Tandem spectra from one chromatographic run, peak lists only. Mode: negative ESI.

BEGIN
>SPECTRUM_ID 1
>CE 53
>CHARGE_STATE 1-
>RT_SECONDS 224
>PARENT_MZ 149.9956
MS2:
mass 62.886, rel_int 150
mass 80.972, rel_int 174
mass 106.006, rel_int 356
mass 149.997, rel_int 999
END

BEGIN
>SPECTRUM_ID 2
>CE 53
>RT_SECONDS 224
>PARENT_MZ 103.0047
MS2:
mass 59.014, rel_int 999
mass 61.988, rel_int 71
mass 91.990, rel_int 30
mass 103.005, rel_int 54
END

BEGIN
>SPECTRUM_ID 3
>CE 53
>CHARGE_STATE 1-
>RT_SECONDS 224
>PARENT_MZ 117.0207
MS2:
mass 62.036, rel_int 20
mass 73.030, rel_int 999
mass 87.886, rel_int 23
mass 90.011, rel_int 27
mass 91.989, rel_int 74
mass 91.994, rel_int 44
mass 99.010, rel_int 75
mass 117.021, rel_int 221
END

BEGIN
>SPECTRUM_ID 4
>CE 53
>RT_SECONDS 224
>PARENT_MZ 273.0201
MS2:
mass 51.066, rel_int 115
mass 52.959, rel_int 134
mass 53.905, rel_int 125
mass 68.996, rel_int 999
mass 89.025, rel_int 348
mass 91.991, rel_int 287
mass 99.972, rel_int 160
mass 109.921, rel_int 139
mass 112.987, rel_int 190
mass 140.074, rel_int 147
mass 265.798, rel_int 169
END

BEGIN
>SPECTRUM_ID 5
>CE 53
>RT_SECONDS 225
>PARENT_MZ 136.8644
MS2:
mass 71.389, rel_int 339
mass 71.923, rel_int 273
mass 89.646, rel_int 309
mass 91.988, rel_int 435
mass 136.864, rel_int 999
END

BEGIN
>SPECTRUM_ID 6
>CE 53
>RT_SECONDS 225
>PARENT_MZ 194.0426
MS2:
mass 61.988, rel_int 999
mass 73.958, rel_int 103
mass 90.929, rel_int 93
mass 136.067, rel_int 90
END

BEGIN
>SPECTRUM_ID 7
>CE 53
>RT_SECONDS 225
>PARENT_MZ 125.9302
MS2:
mass 55.347, rel_int 465
mass 57.123, rel_int 433
mass 85.858, rel_int 434
mass 91.989, rel_int 980
mass 91.994, rel_int 766
mass 110.638, rel_int 565
mass 125.930, rel_int 999
END

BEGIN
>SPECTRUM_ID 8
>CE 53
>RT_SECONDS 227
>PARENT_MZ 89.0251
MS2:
mass 71.014, rel_int 34
mass 87.009, rel_int 16
mass 89.025, rel_int 999
END

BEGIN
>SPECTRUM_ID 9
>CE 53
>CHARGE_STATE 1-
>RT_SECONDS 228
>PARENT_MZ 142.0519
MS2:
mass 55.352, rel_int 314
mass 58.752, rel_int 294
mass 65.209, rel_int 288
mass 68.822, rel_int 269
mass 69.610, rel_int 270
mass 70.511, rel_int 288
mass 71.243, rel_int 297
mass 100.041, rel_int 999
mass 110.649, rel_int 339
mass 126.641, rel_int 320
END

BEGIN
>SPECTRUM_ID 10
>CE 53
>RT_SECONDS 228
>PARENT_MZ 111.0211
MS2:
mass 58.033, rel_int 363
mass 60.113, rel_int 341
mass 76.826, rel_int 479
mass 88.519, rel_int 468
mass 91.989, rel_int 999
mass 104.570, rel_int 482
mass 111.021, rel_int 999
END

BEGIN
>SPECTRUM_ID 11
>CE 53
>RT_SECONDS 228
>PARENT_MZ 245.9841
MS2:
mass 51.262, rel_int 95
mass 51.842, rel_int 91
mass 61.988, rel_int 999
mass 69.491, rel_int 112
mass 83.407, rel_int 110
mass 91.434, rel_int 122
mass 91.991, rel_int 200
mass 112.192, rel_int 117
mass 130.371, rel_int 140
mass 134.338, rel_int 121
mass 150.001, rel_int 112
END

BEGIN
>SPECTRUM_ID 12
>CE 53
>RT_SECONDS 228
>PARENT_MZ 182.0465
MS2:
mass 61.988, rel_int 324
mass 63.963, rel_int 555
mass 64.982, rel_int 280
mass 91.991, rel_int 999
mass 108.046, rel_int 642
mass 112.002, rel_int 323
mass 119.896, rel_int 304
mass 138.057, rel_int 499
mass 144.924, rel_int 320
mass 171.864, rel_int 359
END

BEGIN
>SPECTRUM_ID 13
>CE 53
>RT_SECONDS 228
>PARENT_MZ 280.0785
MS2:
mass 51.022, rel_int 153
mass 61.988, rel_int 999
mass 88.041, rel_int 183
mass 171.821, rel_int 175
END

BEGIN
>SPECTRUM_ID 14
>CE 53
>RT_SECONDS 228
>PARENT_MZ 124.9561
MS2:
mass 61.989, rel_int 414
mass 83.870, rel_int 198
mass 91.991, rel_int 365
mass 96.961, rel_int 999
END

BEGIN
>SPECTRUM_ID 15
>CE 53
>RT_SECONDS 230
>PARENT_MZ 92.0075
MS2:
mass 55.472, rel_int 957
mass 55.734, rel_int 981
mass 59.363, rel_int 920
mass 75.317, rel_int 999
END

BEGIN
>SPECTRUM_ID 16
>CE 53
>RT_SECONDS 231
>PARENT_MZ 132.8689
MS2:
mass 68.996, rel_int 999
mass 86.915, rel_int 83
mass 112.987, rel_int 207
mass 132.869, rel_int 864
END

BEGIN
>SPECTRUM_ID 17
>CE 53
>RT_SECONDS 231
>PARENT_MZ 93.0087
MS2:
mass 65.015, rel_int 999
mass 65.999, rel_int 449
mass 93.010, rel_int 957
END

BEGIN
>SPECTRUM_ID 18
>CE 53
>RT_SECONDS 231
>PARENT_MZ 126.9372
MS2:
mass 50.762, rel_int 112
mass 59.060, rel_int 94
mass 72.735, rel_int 118
mass 82.947, rel_int 999
mass 98.544, rel_int 112
mass 103.735, rel_int 123
END

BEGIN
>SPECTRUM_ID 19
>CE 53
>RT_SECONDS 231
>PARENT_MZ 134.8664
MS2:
mass 89.025, rel_int 473
mass 92.026, rel_int 141
mass 100.918, rel_int 91
mass 134.867, rel_int 999
END

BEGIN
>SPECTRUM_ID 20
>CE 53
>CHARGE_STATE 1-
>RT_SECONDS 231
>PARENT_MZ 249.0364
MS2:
mass 61.988, rel_int 999
mass 91.991, rel_int 501
mass 93.101, rel_int 265
mass 100.042, rel_int 720
mass 162.158, rel_int 252
END

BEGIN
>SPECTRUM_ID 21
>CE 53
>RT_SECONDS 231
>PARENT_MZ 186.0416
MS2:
mass 73.842, rel_int 228
mass 91.992, rel_int 428
mass 95.429, rel_int 255
mass 100.041, rel_int 999
END

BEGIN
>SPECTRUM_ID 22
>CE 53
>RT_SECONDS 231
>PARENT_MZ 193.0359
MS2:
mass 51.534, rel_int 379
mass 52.019, rel_int 400
mass 53.641, rel_int 422
mass 55.880, rel_int 427
mass 58.776, rel_int 480
mass 77.777, rel_int 474
mass 91.992, rel_int 999
mass 95.498, rel_int 475
mass 101.298, rel_int 467
mass 104.260, rel_int 572
mass 128.995, rel_int 507
END

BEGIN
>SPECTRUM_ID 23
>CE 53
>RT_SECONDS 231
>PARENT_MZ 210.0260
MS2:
mass 51.799, rel_int 58
mass 53.770, rel_int 70
mass 61.988, rel_int 999
mass 75.645, rel_int 84
mass 104.511, rel_int 110
mass 158.052, rel_int 81
mass 190.110, rel_int 83
END

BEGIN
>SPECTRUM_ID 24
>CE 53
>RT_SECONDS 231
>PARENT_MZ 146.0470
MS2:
mass 63.821, rel_int 774
mass 71.738, rel_int 786
mass 79.917, rel_int 880
mass 84.947, rel_int 972
mass 135.873, rel_int 999
END

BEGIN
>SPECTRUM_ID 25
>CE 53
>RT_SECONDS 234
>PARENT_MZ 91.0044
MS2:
mass 52.549, rel_int 816
mass 54.077, rel_int 853
mass 54.446, rel_int 772
mass 59.284, rel_int 958
mass 59.628, rel_int 948
mass 63.074, rel_int 839
mass 65.777, rel_int 844
mass 69.012, rel_int 999
mass 85.545, rel_int 932
END

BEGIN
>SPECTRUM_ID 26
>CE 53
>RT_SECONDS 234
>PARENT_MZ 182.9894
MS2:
mass 68.996, rel_int 999
mass 112.987, rel_int 259
END

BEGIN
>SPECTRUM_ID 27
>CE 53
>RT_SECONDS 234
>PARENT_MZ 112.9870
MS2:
mass 68.996, rel_int 999
mass 112.987, rel_int 38
END

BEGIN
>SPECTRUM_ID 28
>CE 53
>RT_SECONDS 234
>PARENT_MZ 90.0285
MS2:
mass 50.535, rel_int 148
mass 60.562, rel_int 168
mass 79.923, rel_int 166
mass 90.028, rel_int 999
END

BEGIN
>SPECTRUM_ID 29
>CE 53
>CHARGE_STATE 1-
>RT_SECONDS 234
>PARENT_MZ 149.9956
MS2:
mass 50.959, rel_int 257
mass 91.992, rel_int 999
mass 105.107, rel_int 286
mass 142.121, rel_int 315
END

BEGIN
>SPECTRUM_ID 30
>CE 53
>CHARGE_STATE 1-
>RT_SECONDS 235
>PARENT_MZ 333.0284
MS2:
mass 91.990, rel_int 834
mass 120.848, rel_int 310
mass 132.023, rel_int 382
mass 133.031, rel_int 999
mass 135.046, rel_int 458
mass 154.123, rel_int 299
mass 161.027, rel_int 490
END

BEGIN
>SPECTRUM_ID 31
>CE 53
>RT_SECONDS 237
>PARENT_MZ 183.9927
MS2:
mass 66.897, rel_int 44
mass 68.996, rel_int 999
mass 69.999, rel_int 481
mass 91.991, rel_int 107
mass 112.987, rel_int 73
mass 113.990, rel_int 250
END

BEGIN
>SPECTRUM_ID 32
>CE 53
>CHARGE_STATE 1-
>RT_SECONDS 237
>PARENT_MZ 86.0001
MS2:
mass 56.385, rel_int 76
mass 61.331, rel_int 81
mass 61.468, rel_int 81
mass 63.348, rel_int 84
mass 65.886, rel_int 84
mass 74.544, rel_int 78
mass 86.000, rel_int 999
END

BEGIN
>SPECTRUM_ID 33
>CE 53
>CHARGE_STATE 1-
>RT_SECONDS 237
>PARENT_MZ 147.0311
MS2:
mass 53.834, rel_int 220
mass 56.287, rel_int 241
mass 71.014, rel_int 342
mass 75.278, rel_int 265
mass 86.509, rel_int 319
mass 91.989, rel_int 999
mass 111.904, rel_int 275
END

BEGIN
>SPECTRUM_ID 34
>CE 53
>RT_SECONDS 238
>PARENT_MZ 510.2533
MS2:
mass 53.984, rel_int 106
mass 54.059, rel_int 89
mass 58.013, rel_int 111
mass 58.960, rel_int 113
mass 79.958, rel_int 999
mass 89.997, rel_int 117
mass 91.988, rel_int 322
mass 91.994, rel_int 218
mass 180.990, rel_int 128
mass 294.704, rel_int 147
mass 510.255, rel_int 514
END

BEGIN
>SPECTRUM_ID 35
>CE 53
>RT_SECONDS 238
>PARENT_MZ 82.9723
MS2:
mass 65.771, rel_int 999
mass 73.335, rel_int 834
END

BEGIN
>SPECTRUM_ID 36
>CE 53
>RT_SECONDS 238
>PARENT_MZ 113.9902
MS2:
mass 58.926, rel_int 541
mass 68.996, rel_int 702
mass 69.999, rel_int 999
mass 91.990, rel_int 587
END

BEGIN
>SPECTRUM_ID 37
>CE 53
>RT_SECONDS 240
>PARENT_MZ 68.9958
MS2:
mass 57.092, rel_int 903
mass 60.435, rel_int 999
END

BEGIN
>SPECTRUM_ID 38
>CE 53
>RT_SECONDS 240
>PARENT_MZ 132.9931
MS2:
mass 68.996, rel_int 999
mass 112.987, rel_int 151
END

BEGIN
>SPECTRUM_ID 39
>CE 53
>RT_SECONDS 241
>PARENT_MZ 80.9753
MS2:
mass 51.372, rel_int 754
mass 54.415, rel_int 736
mass 57.596, rel_int 752
mass 61.553, rel_int 902
mass 62.760, rel_int 790
mass 64.767, rel_int 999
mass 77.935, rel_int 953
END

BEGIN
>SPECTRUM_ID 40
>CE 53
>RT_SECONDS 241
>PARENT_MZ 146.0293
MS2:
mass 66.386, rel_int 395
mass 91.993, rel_int 999
mass 92.742, rel_int 430
mass 98.997, rel_int 500
mass 100.031, rel_int 438
mass 105.743, rel_int 485
END

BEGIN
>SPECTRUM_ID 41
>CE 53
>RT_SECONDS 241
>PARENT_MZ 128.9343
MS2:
mass 53.058, rel_int 266
mass 53.493, rel_int 296
mass 56.475, rel_int 311
mass 73.823, rel_int 364
mass 84.944, rel_int 999
mass 124.465, rel_int 329
END

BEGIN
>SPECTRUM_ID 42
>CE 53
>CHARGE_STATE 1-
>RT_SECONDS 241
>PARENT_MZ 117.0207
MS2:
mass 50.223, rel_int 858
mass 52.237, rel_int 831
mass 67.950, rel_int 999
mass 68.761, rel_int 841
mass 93.328, rel_int 953
END

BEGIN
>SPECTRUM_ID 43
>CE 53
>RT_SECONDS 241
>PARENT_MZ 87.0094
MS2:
mass 50.307, rel_int 945
mass 68.138, rel_int 859
mass 81.468, rel_int 999
END

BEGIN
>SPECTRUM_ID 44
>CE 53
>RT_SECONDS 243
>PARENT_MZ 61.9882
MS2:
mass 61.988, rel_int 999
END

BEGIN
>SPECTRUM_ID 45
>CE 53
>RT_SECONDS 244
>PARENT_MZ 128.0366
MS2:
mass 54.060, rel_int 207
mass 61.362, rel_int 214
mass 91.993, rel_int 875
mass 100.460, rel_int 224
mass 128.037, rel_int 999
END

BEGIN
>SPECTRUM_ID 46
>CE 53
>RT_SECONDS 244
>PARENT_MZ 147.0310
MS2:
mass 57.035, rel_int 724
mass 74.955, rel_int 791
mass 91.991, rel_int 779
mass 111.998, rel_int 777
mass 129.021, rel_int 999
END

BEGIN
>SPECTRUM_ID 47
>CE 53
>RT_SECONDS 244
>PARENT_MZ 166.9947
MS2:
mass 52.981, rel_int 292
mass 68.996, rel_int 999
mass 71.052, rel_int 280
mass 91.988, rel_int 550
mass 91.994, rel_int 787
END

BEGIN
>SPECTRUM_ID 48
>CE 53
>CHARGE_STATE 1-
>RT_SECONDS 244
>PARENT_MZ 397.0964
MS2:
mass 79.958, rel_int 269
mass 317.140, rel_int 999
mass 359.945, rel_int 299
mass 375.845, rel_int 285
END

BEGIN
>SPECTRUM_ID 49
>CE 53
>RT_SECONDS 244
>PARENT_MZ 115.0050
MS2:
mass 50.771, rel_int 448
mass 51.926, rel_int 427
mass 70.535, rel_int 522
mass 76.112, rel_int 539
mass 91.993, rel_int 999
END

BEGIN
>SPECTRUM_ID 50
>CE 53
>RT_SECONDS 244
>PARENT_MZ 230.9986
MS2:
mass 57.351, rel_int 185
mass 60.278, rel_int 171
mass 68.996, rel_int 999
mass 89.213, rel_int 208
mass 91.992, rel_int 478
mass 124.044, rel_int 211
END

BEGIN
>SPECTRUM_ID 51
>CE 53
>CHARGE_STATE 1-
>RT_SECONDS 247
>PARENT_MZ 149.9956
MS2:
mass 59.482, rel_int 177
mass 66.411, rel_int 180
mass 67.303, rel_int 231
mass 70.556, rel_int 172
mass 101.474, rel_int 182
mass 106.006, rel_int 529
mass 115.767, rel_int 174
mass 116.681, rel_int 194
mass 122.179, rel_int 191
mass 149.996, rel_int 999
END

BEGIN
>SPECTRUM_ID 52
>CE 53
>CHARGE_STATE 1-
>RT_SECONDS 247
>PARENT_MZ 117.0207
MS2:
mass 73.030, rel_int 999
mass 90.011, rel_int 34
mass 91.991, rel_int 116
mass 91.996, rel_int 27
mass 99.010, rel_int 83
mass 117.021, rel_int 269
END

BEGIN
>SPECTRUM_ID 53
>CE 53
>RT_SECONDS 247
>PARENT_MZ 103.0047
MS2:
mass 50.831, rel_int 102
mass 52.099, rel_int 103
mass 53.638, rel_int 97
mass 53.683, rel_int 106
mass 54.405, rel_int 90
mass 59.014, rel_int 999
mass 71.008, rel_int 124
mass 81.539, rel_int 122
mass 85.421, rel_int 116
mass 86.621, rel_int 140
mass 91.991, rel_int 227
END

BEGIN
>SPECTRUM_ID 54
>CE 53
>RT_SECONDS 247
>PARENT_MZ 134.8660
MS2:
mass 88.106, rel_int 120
mass 89.025, rel_int 629
mass 92.026, rel_int 261
mass 97.869, rel_int 125
mass 134.867, rel_int 999
END

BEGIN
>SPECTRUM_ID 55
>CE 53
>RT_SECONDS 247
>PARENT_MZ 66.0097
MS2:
mass 59.866, rel_int 20
mass 62.529, rel_int 22
mass 66.010, rel_int 999
END

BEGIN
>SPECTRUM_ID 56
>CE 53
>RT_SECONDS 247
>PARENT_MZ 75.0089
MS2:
mass 57.402, rel_int 231
mass 68.000, rel_int 210
mass 75.009, rel_int 999
END

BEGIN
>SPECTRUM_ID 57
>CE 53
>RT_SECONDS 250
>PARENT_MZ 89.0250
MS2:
mass 69.000, rel_int 8
mass 71.014, rel_int 37
mass 87.009, rel_int 12
mass 89.025, rel_int 999
END

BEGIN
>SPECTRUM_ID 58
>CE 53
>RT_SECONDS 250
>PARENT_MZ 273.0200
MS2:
mass 68.996, rel_int 999
mass 70.000, rel_int 172
mass 89.026, rel_int 295
mass 100.057, rel_int 226
mass 115.837, rel_int 198
mass 257.282, rel_int 214
END

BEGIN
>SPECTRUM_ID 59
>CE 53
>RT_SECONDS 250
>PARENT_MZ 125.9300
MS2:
mass 51.050, rel_int 478
mass 55.909, rel_int 513
mass 67.932, rel_int 489
mass 91.990, rel_int 999
mass 125.931, rel_int 997
END

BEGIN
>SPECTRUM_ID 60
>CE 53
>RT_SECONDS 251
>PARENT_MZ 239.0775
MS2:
mass 50.089, rel_int 285
mass 50.875, rel_int 296
mass 51.190, rel_int 279
mass 51.899, rel_int 241
mass 55.445, rel_int 275
mass 57.086, rel_int 239
mass 86.728, rel_int 331
mass 91.734, rel_int 298
mass 91.994, rel_int 999
END

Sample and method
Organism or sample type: Mus musculus
Mass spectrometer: Thermo Q Exactive Orbitrap
Treatment: vehicle (saline)
Material: duodenum intestinal content
Time: 4 h after injection
Run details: chromatography: HILIC; Merck SeQuant ZIC-HILIC (150 x 2.1 mm, 5 µm); treatment group: Vehicle; sample source: Intestinal content
Project: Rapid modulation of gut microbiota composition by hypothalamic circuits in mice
